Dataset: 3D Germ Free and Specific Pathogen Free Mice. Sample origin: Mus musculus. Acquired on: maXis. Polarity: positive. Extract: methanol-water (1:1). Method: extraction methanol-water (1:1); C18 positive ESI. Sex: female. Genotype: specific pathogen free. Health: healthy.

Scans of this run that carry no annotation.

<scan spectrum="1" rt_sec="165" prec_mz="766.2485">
<MZ>129.104 298.110 311.098 338.063 429.209 508.165 509.111 583.154 583.183 589.169 618.114 635.155 731.212 732.206 748.227 749.229 750.226 766.250</MZ>
<I>26 34 20 18 24 19 23 20 21 19 18 26 25 22 28 28 21 100</I>
</scan>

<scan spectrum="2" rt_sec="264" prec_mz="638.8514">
<MZ>229.153 279.136 280.138 295.180 314.168 326.182 336.165 413.239 443.240 474.809 500.215 502.257 520.267 536.234 542.248 543.259 603.322 638.850</MZ>
<I>52 100 23 18 28 17 15 19 19 15 18 16 28 15 36 15 22 21</I>
</scan>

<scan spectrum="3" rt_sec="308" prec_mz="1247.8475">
<MZ>355.253 373.274 431.272 432.286 506.758 793.146 815.555 817.585 837.048 837.206 837.552 838.551 839.378 839.562 840.564 841.569 842.582 855.532</MZ>
<I>10 16 64 14 13 11 11 13 10 11 36 39 13 100 66 22 12 11</I>
</scan>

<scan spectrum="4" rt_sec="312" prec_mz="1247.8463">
<MZ>429.264 431.274 431.340 432.280 433.291 447.271 448.278 449.278 467.160 772.500 818.321 835.529 837.551 838.557 839.561 840.564 841.567 1174.562</MZ>
<I>26 100 9 58 15 16 10 9 9 9 9 11 34 32 37 18 24 9</I>
</scan>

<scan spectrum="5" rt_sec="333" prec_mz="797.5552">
<MZ>151.117 207.142 242.149 246.069 284.200 314.766 331.788 353.242 354.253 355.262 356.266 357.268 371.258 373.271 374.273 385.163 387.184 389.271</MZ>
<I>10 9 9 10 9 11 9 15 13 100 37 21 29 72 19 10 13 25</I>
</scan>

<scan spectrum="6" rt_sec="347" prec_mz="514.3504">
<MZ>65.079 124.053 134.110 157.091 163.147 189.092 219.038 250.023 277.069 279.160 354.134 382.259 450.259 456.324 463.348 484.336 512.336 514.353</MZ>
<I>10 11 11 10 10 9 11 11 11 10 10 10 10 9 9 12 28 100</I>
</scan>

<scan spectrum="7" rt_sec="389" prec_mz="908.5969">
<MZ>104.112 151.151 303.187 317.282 429.474 433.282 434.294 457.229 476.269 504.871 510.474 516.221 516.303 517.306 520.341 570.325 669.215 826.890</MZ>
<I>13 10 9 10 10 10 10 11 11 12 12 12 100 26 15 10 9 10</I>
</scan>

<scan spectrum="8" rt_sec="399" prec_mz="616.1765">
<MZ>130.105 140.074 173.040 307.187 347.210 411.333 418.952 498.137 499.172 518.418 533.328 555.957 556.165 557.164 558.162 559.151 614.180 616.176</MZ>
<I>4 7 4 3 3 3 3 6 4 3 3 4 4 22 14 3 16 100</I>
</scan>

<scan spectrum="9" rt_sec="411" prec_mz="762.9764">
<MZ>104.112 195.125 288.128 349.011 439.670 441.711 459.244 496.343 497.343 510.360 515.307 518.321 519.326 522.351 528.324 666.455 760.660 762.975</MZ>
<I>51 8 6 6 7 6 14 12 6 6 16 100 23 8 7 7 6 23</I>
</scan>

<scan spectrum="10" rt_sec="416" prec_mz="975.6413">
<MZ>104.111 104.128 184.074 339.297 386.370 459.262 460.278 478.327 482.344 496.340 497.340 498.300 502.285 503.304 516.252 518.320 540.373 544.330</MZ>
<I>9 5 8 5 4 8 8 4 5 100 19 4 4 7 4 11 5 6</I>
</scan>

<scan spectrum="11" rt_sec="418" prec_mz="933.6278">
<MZ>104.116 184.080 266.286 269.942 316.164 414.678 438.297 439.298 470.823 496.340 497.343 498.343 504.345 522.359 523.360 544.333 545.344 913.555</MZ>
<I>6 8 10 6 5 5 14 10 6 100 43 6 9 12 9 24 8 6</I>
</scan>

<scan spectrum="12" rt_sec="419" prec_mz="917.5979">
<MZ>104.112 340.288 438.297 460.276 462.294 480.345 481.308 481.343 481.401 482.246 482.356 483.363 485.259 522.348 523.373 544.337 545.343 560.312</MZ>
<I>14 9 15 7 6 100 23 20 7 6 67 11 7 23 7 25 13 6</I>
</scan>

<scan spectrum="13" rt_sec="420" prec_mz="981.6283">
<MZ>104.112 184.073 480.347 481.351 482.360 485.257 496.344 502.322 503.318 503.461 504.332 518.309 522.354 525.371 544.337 544.457 545.344 546.339</MZ>
<I>21 9 9 10 11 15 38 34 12 10 9 9 33 9 100 12 47 11</I>
</scan>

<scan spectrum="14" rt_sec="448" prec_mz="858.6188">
<MZ>186.081 203.182 326.924 341.303 403.285 446.294 461.265 464.316 482.252 482.320 483.326 487.274 493.881 524.372 525.369 546.350 579.183 746.012</MZ>
<I>14 13 19 46 13 15 13 36 13 100 23 18 13 17 27 30 12 15</I>
</scan>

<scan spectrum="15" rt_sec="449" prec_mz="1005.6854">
<MZ>524.369 524.438 525.373 546.352</MZ>
<I>100 4 29 20</I>
</scan>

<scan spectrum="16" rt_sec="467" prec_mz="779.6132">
<MZ>199.091 250.136 277.112 321.239 322.158 322.240 322.944 323.219 323.255 325.274 386.296 429.342 479.313 480.314 481.267 501.723 652.460 777.530</MZ>
<I>7 7 8 100 8 45 8 16 35 7 7 7 24 8 8 8 7 8</I>
</scan>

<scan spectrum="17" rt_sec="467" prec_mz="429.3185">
<MZ>86.104 105.074 107.052 113.004 121.109 145.108 147.120 163.151 165.093 166.098 189.163 217.206 236.155 281.267 284.909 311.288 324.382 429.320</MZ>
<I>14 20 13 27 13 20 13 13 31 17 15 17 13 13 13 12 13 100</I>
</scan>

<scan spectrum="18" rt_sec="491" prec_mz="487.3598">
<MZ>94.857 95.090 144.050 149.084 174.108 187.100 190.977 191.990 199.100 215.023 247.005 248.093 307.735 329.251 359.194 377.229 403.741 487.361</MZ>
<I>12 9 9 11 8 11 11 9 10 10 15 9 9 11 9 10 9 100</I>
</scan>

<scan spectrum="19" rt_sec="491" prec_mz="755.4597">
<MZ>142.948 156.976 184.072 225.015 243.013 346.229 347.221 349.269 362.264 383.165 421.210 431.251 453.234 453.307 454.233 459.335 557.223 593.354</MZ>
<I>10 11 18 10 9 13 11 13 9 11 9 13 100 15 35 9 8 9</I>
</scan>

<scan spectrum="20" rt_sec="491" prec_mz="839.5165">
<MZ>109.104 184.078 231.968 339.735 387.187 397.063 412.318 431.253 431.311 432.257 433.265 433.322 434.272 453.233 456.243 481.250 512.201 623.229</MZ>
<I>7 7 8 7 8 7 7 100 8 25 25 8 11 13 7 7 7 7</I>
</scan>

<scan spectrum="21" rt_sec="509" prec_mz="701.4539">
<MZ>125.013 184.074 189.809 321.241 342.312 361.275 363.286 367.205 369.208 369.294 371.164 373.211 373.264 374.214 375.247 379.260 387.281 699.491</MZ>
<I>6 39 5 6 5 6 9 6 8 4 6 100 18 20 5 5 7 4</I>
</scan>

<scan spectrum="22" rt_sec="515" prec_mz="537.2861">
<MZ>104.111 140.070 149.096 184.079 231.097 241.300 437.267 463.243 466.305 479.246 494.263 509.293 510.301 518.809 522.263 523.273 535.338 537.286</MZ>
<I>7 8 7 9 11 7 12 8 8 7 7 38 24 8 9 9 8 100</I>
</scan>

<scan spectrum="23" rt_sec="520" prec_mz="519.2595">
<MZ>133.101 140.074 149.106 184.072 189.010 209.196 223.140 241.063 302.067 319.371 336.165 343.811 363.179 416.230 419.676 459.247 475.393 519.259</MZ>
<I>5 6 5 5 6 7 8 7 6 7 6 5 12 5 5 5 6 100</I>
</scan>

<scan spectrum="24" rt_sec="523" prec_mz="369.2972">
<MZ>81.074 96.024 108.112 109.104 127.084 137.097 137.137 160.850 185.090 187.151 197.080 207.208 209.084 222.087 261.157 268.267 352.157 369.298</MZ>
<I>16 17 21 20 16 20 20 17 17 20 17 17 16 18 21 16 17 100</I>
</scan>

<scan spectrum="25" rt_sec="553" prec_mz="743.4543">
<MZ>133.091 383.222 383.286 384.226 385.220</MZ>
<I>8 100 4 32 12</I>
</scan>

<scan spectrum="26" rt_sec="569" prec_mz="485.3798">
<MZ>97.018 97.110 133.076 147.054 148.059 195.104 209.121 224.020 261.250 300.793 313.276 344.297 430.385 431.350 445.275 445.396 483.288 485.378</MZ>
<I>14 16 13 13 12 16 12 12 12 12 13 12 12 16 13 12 12 100</I>
</scan>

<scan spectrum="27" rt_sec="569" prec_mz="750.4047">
<MZ>135.120 194.164 247.205 273.103 301.159 313.255 343.125 371.906 375.291 379.338 433.065 604.792 606.103 609.519 709.376 710.391 711.379 712.372</MZ>
<I>15 15 15 14 13 17 14 13 15 14 14 16 13 14 100 44 50 24</I>
</scan>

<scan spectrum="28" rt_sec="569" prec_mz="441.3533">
<MZ>83.055 93.073 97.104 107.093 109.106 123.050 124.088 132.089 146.073 153.128 231.172 235.160 263.291 301.228 320.146 397.269 426.340 441.352</MZ>
<I>10 9 9 10 9 11 9 9 9 12 9 9 10 9 10 10 10 100</I>
</scan>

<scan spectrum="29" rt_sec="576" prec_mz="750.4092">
<MZ>135.004 184.076 245.082 252.124 351.266 352.669 369.278 385.309 421.241 434.026 437.204 471.232 537.399 709.377 710.382 711.374 712.384 747.519</MZ>
<I>10 16 10 12 10 12 10 10 11 9 11 10 9 100 62 29 11 14</I>
</scan>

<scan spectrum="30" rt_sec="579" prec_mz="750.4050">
<MZ>113.068 181.085 235.157 273.201 311.179 317.183 367.172 419.192 420.303 424.384 425.142 537.401 538.400 604.503 709.381 710.381 711.382 712.397</MZ>
<I>13 16 11 12 13 13 14 11 12 12 12 14 13 12 100 49 86 36</I>
</scan>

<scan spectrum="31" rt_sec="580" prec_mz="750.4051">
<MZ>87.050 113.004 123.046 145.087 184.077 191.109 203.179 227.200 284.771 311.099 367.176 537.524 678.778 709.381 710.186 710.381 711.376 712.386</MZ>
<I>13 16 13 12 47 12 12 13 13 13 13 13 12 100 14 48 54 19</I>
</scan>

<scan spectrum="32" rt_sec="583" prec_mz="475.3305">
<MZ>87.945 95.105 98.104 130.096 148.112 199.153 202.122 212.135 214.126 217.112 243.165 244.164 258.187 259.189 259.224 261.192 403.206 431.363</MZ>
<I>21 14 17 15 15 15 21 15 22 15 22 24 100 42 16 14 18 14</I>
</scan>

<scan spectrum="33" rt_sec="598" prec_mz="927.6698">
<MZ>119.113 229.143 264.897 371.157 373.127 374.745 411.128 419.229 476.200 537.395 538.392 539.394 539.494 753.814 762.522 823.522 923.010 925.024</MZ>
<I>10 12 10 13 10 10 11 10 10 100 64 15 12 10 10 10 13 12</I>
</scan>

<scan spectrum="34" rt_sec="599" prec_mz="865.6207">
<MZ>90.070 118.135 151.100 161.128 238.179 363.297 369.301 374.120 385.363 413.264 414.269 434.187 473.312 537.390 543.222 553.051 553.401 865.619</MZ>
<I>16 17 16 14 14 15 14 15 14 27 15 14 19 15 18 16 14 100</I>
</scan>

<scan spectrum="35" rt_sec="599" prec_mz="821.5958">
<MZ>66.884 97.071 133.089 188.080 224.920 273.698 283.144 303.780 344.191 423.268 432.354 537.388 629.472 671.434 698.281 817.515 817.589 821.598</MZ>
<I>11 10 10 8 9 8 8 8 9 9 9 13 8 8 8 8 8 100</I>
</scan>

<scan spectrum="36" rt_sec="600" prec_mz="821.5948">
<MZ>80.953 89.065 133.095 139.149 177.116 218.115 243.931 267.098 285.136 308.160 427.157 430.125 432.350 457.194 477.389 537.393 724.063 821.596</MZ>
<I>13 11 13 13 12 15 11 13 15 13 13 12 14 14 12 27 12 100</I>
</scan>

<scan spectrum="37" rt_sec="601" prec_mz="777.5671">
<MZ>101.101 117.095 124.106 131.038 176.099 229.148 271.115 274.276 318.196 337.161 389.243 407.324 473.064 542.318 664.057 723.485 738.150 777.568</MZ>
<I>11 12 11 19 11 13 13 10 11 10 10 10 10 10 11 13 10 100</I>
</scan>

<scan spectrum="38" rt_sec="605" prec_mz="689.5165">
<MZ>107.976 175.146 222.123 267.127 275.720 305.274 307.198 327.187 331.212 355.262 421.266 421.335 443.318 460.264 501.264 632.449 687.468 689.520</MZ>
<I>8 7 7 13 9 8 8 9 9 7 8 8 10 7 8 7 9 100</I>
</scan>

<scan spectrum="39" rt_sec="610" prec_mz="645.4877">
<MZ>45.010 85.021 125.091 137.072 147.124 155.077 160.911 185.894 189.054 207.122 211.086 277.029 281.157 281.197 329.153 347.185 456.073 645.492</MZ>
<I>14 11 10 10 11 10 11 13 12 10 11 15 11 11 15 19 13 100</I>
</scan>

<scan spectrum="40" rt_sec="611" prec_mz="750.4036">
<MZ>87.053 134.098 200.119 281.850 322.241 322.815 361.265 419.326 484.320 504.335 584.920 607.435 709.380 710.379 711.382 712.380 713.386 747.502</MZ>
<I>15 12 16 11 11 11 12 11 11 11 12 12 100 46 40 12 13 12</I>
</scan>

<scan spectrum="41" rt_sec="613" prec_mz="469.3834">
<MZ>56.922 109.104 111.085 135.007 149.135 201.130 212.080 263.233 265.101 297.918 332.186 341.937 377.157 408.127 419.167 464.761 466.537 469.384</MZ>
<I>9 15 9 9 8 10 8 9 9 8 9 8 10 9 8 8 8 100</I>
</scan>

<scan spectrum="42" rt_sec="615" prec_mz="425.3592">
<MZ>95.088 97.069 123.084 135.124 141.024 167.058 185.093 189.032 193.118 213.888 242.255 324.332 369.339 383.181 418.407 423.137 423.246 425.359</MZ>
<I>6 10 9 7 7 6 6 6 7 6 7 12 6 10 9 7 6 100</I>
</scan>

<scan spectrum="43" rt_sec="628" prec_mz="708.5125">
<MZ>110.103 180.939 197.082 257.135 285.809 338.133 371.158 429.293 492.810 495.267 551.326 552.330 607.387 608.393 663.454 664.454 706.452 706.493</MZ>
<I>15 11 11 11 11 11 11 10 11 68 100 45 81 32 71 29 12 13</I>
</scan>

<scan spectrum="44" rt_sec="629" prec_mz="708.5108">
<MZ>82.952 184.076 250.095 439.200 495.265 496.268 551.271 551.327 552.335 607.390 607.501 608.395 609.402 610.394 646.428 663.452 664.455 665.458</MZ>
<I>6 8 6 10 63 19 8 73 25 100 10 41 8 6 7 60 27 7</I>
</scan>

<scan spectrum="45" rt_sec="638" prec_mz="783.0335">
<MZ>87.051 118.090 123.093 124.091 125.091 200.123 201.119 203.128 229.145 258.169 258.201 319.236 337.230 434.112 559.360 663.453 664.454 783.037</MZ>
<I>14 14 20 100 16 34 13 27 28 13 15 12 13 12 15 18 18 17</I>
</scan>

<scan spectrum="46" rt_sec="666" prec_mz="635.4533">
<MZ>124.095 158.129 237.123 246.100 282.823 297.144 311.313 321.204 338.113 413.260 433.782 523.326 524.327 581.316 632.569 633.259 633.427 635.453</MZ>
<I>14 11 12 11 11 11 12 11 11 12 12 11 15 12 11 11 50 100</I>
</scan>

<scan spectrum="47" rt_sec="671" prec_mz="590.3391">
<MZ>163.000 170.970 175.009 175.138 247.198 292.242 308.163 342.764 401.347 407.171 543.463 544.352 545.353 587.543 587.624 587.662 588.551 590.339</MZ>
<I>14 13 13 14 13 13 14 14 13 13 14 24 17 69 13 15 56 100</I>
</scan>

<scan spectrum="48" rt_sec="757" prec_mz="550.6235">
<MZ>101.077 124.088 175.037 191.037 213.146 223.157 227.963 265.101 279.086 298.961 311.223 352.003 362.042 385.167 421.182 455.341 467.295 550.625</MZ>
<I>9 11 10 9 9 10 9 11 10 9 9 9 10 9 10 9 10 100</I>
</scan>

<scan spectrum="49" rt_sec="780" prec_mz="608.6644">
<MZ>143.163 193.010 200.116 203.902 233.076 261.028 275.146 282.078 282.315 283.317 327.150 354.978 460.233 520.584 538.605 539.653 570.670 605.429</MZ>
<I>15 14 19 17 17 14 13 15 100 32 16 14 14 32 23 13 19 18</I>
</scan>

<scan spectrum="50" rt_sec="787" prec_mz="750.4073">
<MZ>123.099 131.011 133.092 137.024 197.005 216.919 221.138 226.948 280.874 292.971 367.203 417.278 553.252 709.382 709.470 710.384 711.385 712.383</MZ>
<I>18 17 12 14 13 12 12 13 14 14 14 13 13 100 13 66 35 16</I>
</scan>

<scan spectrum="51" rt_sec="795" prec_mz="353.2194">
<MZ>83.066 107.068 124.091 125.071 148.090 148.117 149.083 153.137 172.066 172.085 174.085 189.114 220.107 230.140 231.144 256.110 263.085 324.325</MZ>
<I>12 19 42 13 68 15 18 11 11 10 12 11 12 100 33 12 10 11</I>
</scan>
